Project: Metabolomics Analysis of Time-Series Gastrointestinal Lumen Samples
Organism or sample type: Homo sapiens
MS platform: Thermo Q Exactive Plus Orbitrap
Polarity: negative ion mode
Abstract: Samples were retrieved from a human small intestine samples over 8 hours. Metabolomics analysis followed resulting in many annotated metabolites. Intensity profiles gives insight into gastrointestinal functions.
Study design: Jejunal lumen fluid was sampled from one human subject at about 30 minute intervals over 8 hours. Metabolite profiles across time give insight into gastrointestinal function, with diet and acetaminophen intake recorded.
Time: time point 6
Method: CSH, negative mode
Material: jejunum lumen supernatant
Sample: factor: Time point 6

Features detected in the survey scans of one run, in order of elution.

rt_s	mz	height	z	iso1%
245	325.3100	3.2e5	-	-
245	159.9740	2.1e5	-	-
246	690.5060	2.2e5	-	-
246	118.0282	1.8e5	-	-
246	297.1520	1.1e5	-	-
246	212.0414	6.2e4	-	-
247	215.0801	8.6e4	-	-
247	364.8880	1.1e5	-	-
247	833.5172	5.7e5	1	41
248	287.9103	8.6e4	-	-
249	482.3314	1.4e5	-	-
249	310.9010	2.0e5	-	-
249	268.9004	1.2e5	-	-
249	215.0669	6.5e4	-	-
249	202.9860	2.3e5	-	-
249	148.1116	1.6e5	-	-
250	233.9229	1.8e5	-	-
250	141.0123	1.2e5	-	-
250	209.9334	1.0e5	-	-
250	716.5221	2.9e5	-	-
250	213.0200	1.6e5	-	-
250	212.9267	3.0e5	-	-
250	211.2256	2.7e5	-	-
250	196.0236	1.1e5	-	-
251	150.0544	1.5e5	-	-
251	746.5401	1.3e5	-	-
251	213.0235	8.3e4	-	-
251	722.4960	3.3e5	1	43
251	291.0065	2.0e5	-	-
252	717.5256	1.2e5	-	-
252	686.5195	1.1e5	-	-
252	242.9843	7.9e4	-	-
252	116.0238	9.4e4	-	-
253	287.9102	1.0e5	-	-
253	828.5606	5.5e5	1	60
254	297.9965	1.4e5	-	-
254	135.0342	2.6e5	-	-
254	212.0458	1.5e5	-	-
254	201.0241	9.9e4	-	-
255	370.8673	1.4e5	-	-
255	742.5376	2.6e5	1	42
255	115.9191	1.1e5	-	-
255	240.9445	1.0e5	-	-
256	373.0091	1.2e5	-	-
256	157.0142	9.4e4	-	-
256	288.9077	3.0e5	-	-
256	236.9703	1.1e5	-	-
256	143.0234	9.6e4	-	-
256	142.0394	6.4e4	-	-
258	139.0054	4.6e5	-	-
258	648.3685	9.7e4	-	-
258	212.0549	4.2e5	-	-
258	226.0895	1.4e5	-	-
258	212.9263	3.0e5	-	-
258	403.3054	1.4e5	-	-
258	344.1342	1.3e5	-	-
258	558.4036	1.3e5	-	-
258	409.3096	1.2e5	-	-
258	334.1054	1.0e5	-	-
258	142.9775	6.4e4	-	-
259	439.2820	4.7e5	1	25
259	378.2747	2.5e5	-	-
259	501.3781	2.0e5	-	-
259	135.0342	2.0e5	-	-
259	393.2829	1.7e5	-	-
259	220.0188	1.6e5	-	-
259	298.1289	1.3e5	-	-
259	559.4004	4.8e5	1	31
259	293.1747	4.4e5	-	-
259	199.1692	4.2e5	-	-
259	545.3848	4.1e5	-	-
259	445.3525	2.8e5	1	21
259	419.3185	2.3e5	-	-
259	137.0259	1.9e5	-	-
259	393.2942	1.6e5	-	-
259	508.3477	1.5e5	-	-
259	305.0220	1.5e5	-	-
259	316.1029	1.5e5	-	-
259	366.9921	1.1e5	-	-
259	409.2429	1.0e5	-	-
259	256.0817	6.3e4	-	-
260	730.5456	2.4e5	1	20
260	213.0890	1.7e5	-	-
260	256.2351	1.6e5	-	-
260	370.2425	1.4e5	-	-
260	264.0155	1.1e5	-	-
260	176.9478	3.4e5	-	-
260	226.0533	1.0e5	-	-
260	496.8882	9.5e4	-	-
261	766.5222	1.7e5	-	-
261	215.0809	1.1e5	-	-
261	381.3723	4.1e5	1	13
261	790.5665	1.5e5	-	-
261	358.9937	1.2e5	-	-
262	297.9964	1.6e5	-	-
262	284.9893	6.5e4	-	-
262	240.9445	1.1e5	-	-
263	322.8928	1.0e5	-	-
263	211.0660	1.0e5	-	-
263	215.0808	7.0e4	-	-
